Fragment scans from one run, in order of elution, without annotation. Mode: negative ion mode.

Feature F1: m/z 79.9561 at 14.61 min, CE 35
79.9561	100%

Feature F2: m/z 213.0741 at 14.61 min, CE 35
213.0780	100%
157.0150	2%
156.0115	1%
149.1154	12%
148.1122	1%
147.0998	7%
146.0966	1%
142.0042	4%
141.0005	3%
137.0464	2%
136.0427	3%
93.0527	3%
92.0493	3%
66.9648	1%
65.9684	1%
64.9690	21%
63.9612	10%

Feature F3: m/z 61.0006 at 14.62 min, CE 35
60.9919	100%

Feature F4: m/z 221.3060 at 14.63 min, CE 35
218.1119	14%
181.9554	4%
148.1740	4%
140.9407	14%
140.9325	67%
139.9359	6%
138.9365	100%
136.9390	6%
122.0169	4%
98.9546	19%
97.1234	3%
96.9589	6%
93.9590	4%
77.8789	4%
61.0644	3%

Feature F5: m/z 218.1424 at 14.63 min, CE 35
138.9363	59%
137.9397	100%
136.9390	27%
98.9546	12%
97.9583	5%
96.9588	19%

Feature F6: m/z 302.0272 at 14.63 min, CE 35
284.3050	100%
239.2856	79%
226.8758	86%
205.1653	91%
182.9448	89%
157.9263	75%
144.8558	78%
133.1791	80%
62.9942	69%
54.9681	88%

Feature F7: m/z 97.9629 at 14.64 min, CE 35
97.9629	100%
81.9519	7%
80.9555	22%

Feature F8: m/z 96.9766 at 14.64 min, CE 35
79.9561	100%

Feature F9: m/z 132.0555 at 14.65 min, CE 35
132.0556	98%
105.0446	31%
91.0289	100%
81.0445	20%
77.0131	7%
77.0070	6%
73.0735	5%
72.9613	6%
69.9943	7%
69.8920	6%
67.0289	66%
65.0133	16%

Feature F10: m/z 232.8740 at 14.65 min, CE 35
232.8740	50%
170.9272	6%
152.9166	100%
96.9588	34%

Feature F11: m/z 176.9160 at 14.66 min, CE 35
176.9163	4%
96.9589	100%

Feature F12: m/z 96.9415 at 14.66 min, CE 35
79.9561	100%

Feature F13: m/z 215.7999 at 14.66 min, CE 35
144.0081	18%
136.9389	100%
136.0506	3%
109.0395	13%
96.9588	63%
68.9689	3%
66.9648	4%

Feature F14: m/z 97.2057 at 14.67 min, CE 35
79.9561	100%

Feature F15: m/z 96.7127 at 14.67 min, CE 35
79.9561	100%

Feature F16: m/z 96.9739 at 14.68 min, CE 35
79.9561	100%

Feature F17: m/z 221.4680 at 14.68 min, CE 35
140.9395	19%
140.9322	95%
139.9356	24%
138.9364	100%
119.8393	14%
98.9546	18%
61.9136	13%
55.0006	15%

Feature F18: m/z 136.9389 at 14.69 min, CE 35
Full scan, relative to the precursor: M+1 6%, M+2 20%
136.9389	100%

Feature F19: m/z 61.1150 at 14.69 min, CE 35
60.9919	100%

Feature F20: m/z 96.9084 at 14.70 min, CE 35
79.9561	100%

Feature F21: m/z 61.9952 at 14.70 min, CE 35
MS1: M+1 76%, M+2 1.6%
61.9952	31%
61.9871	100%

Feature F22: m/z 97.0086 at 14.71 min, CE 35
79.9561	100%

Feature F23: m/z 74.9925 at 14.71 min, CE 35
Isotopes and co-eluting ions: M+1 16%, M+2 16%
74.9925	100%
59.9660	1%

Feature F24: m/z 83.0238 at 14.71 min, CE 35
83.0238	100%
68.0004	2%
63.9890	1%

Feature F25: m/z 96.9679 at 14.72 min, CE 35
79.9561	100%

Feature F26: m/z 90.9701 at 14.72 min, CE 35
90.9701	100%
75.9610	2%
74.9896	15%
65.0133	1%
64.0181	2%
64.0055	1%
59.9660	3%
50.0024	11%

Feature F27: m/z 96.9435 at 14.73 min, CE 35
79.9561	100%

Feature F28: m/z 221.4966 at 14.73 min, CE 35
140.9323	100%
138.9363	87%
137.2196	58%
88.6081	61%
87.1296	67%
86.2295	58%
85.3455	59%
82.8628	56%
71.3019	62%
69.7966	53%
61.8148	55%
52.1016	57%

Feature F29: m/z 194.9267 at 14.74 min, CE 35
96.9588	100%

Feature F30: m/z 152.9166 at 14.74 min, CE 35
152.9166	100%

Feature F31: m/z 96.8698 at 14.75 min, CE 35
79.9561	100%

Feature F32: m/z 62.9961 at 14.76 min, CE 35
62.9961	100%

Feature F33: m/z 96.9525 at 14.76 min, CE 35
79.9561	100%

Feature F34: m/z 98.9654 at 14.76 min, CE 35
98.9628	100%
81.9519	23%

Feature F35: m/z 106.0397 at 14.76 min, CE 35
106.0398	100%
79.0288	1%
65.0133	16%
64.0180	11%
59.9953	1%

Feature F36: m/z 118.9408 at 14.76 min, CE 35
118.9408	100%
95.9510	28%

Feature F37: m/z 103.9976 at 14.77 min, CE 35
82.3032	7%
79.2956	6%
79.2928	7%
69.4948	6%
69.4635	7%
64.2941	7%
63.9583	7%
60.0078	100%
57.0730	6%

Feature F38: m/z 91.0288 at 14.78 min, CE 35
91.0289	100%
75.9609	3%
74.9895	29%
65.0132	2%
64.0180	5%
59.9660	5%
50.0024	22%

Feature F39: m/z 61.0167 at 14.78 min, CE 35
60.9919	100%

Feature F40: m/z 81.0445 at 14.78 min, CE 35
81.0446	100%
78.9579	1%
65.0133	17%
64.0180	5%
61.9864	1%

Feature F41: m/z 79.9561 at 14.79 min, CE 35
79.9561	100%

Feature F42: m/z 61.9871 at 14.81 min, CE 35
61.9951	28%
61.9871	100%

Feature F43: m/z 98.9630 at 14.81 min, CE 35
81.9519	100%

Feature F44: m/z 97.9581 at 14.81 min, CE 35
97.9582	100%
81.9518	2%
80.9603	1%
80.9554	4%

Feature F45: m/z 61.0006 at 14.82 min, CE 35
60.9918	100%

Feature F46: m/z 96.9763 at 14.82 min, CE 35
79.9561	100%

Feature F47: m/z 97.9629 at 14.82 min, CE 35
97.9628	100%
81.9519	9%
80.9600	4%
80.9555	22%

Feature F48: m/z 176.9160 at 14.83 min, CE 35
176.9162	4%
136.9390	4%
96.9588	100%

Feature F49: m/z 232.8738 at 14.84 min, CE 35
232.8740	50%
170.9273	9%
152.9166	100%
96.9588	32%

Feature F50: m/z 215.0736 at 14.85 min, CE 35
215.0735	100%
171.0188	1%
159.0108	3%
158.0072	1%
151.1217	1%
149.1155	15%
147.0998	8%
144.0079	6%
143.9999	5%
142.9964	4%
139.0419	2%
138.0385	3%
93.9758	1%
93.0527	4%
92.0493	2%
66.9648	23%
65.9570	12%
64.9690	1%

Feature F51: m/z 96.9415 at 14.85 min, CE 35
79.9561	100%

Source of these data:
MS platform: Q Exactive
This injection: treatment: 13C7,15N-labelled homarine; material: marine particulate matter on filter; latitude and longitude as deposited: 48.15 N, 123.01 W; method: HILIC negative mode DDA; dose: 90 nM; setting: Puget Sound seawater, 8 m depth, summer; time: 12 hours
Data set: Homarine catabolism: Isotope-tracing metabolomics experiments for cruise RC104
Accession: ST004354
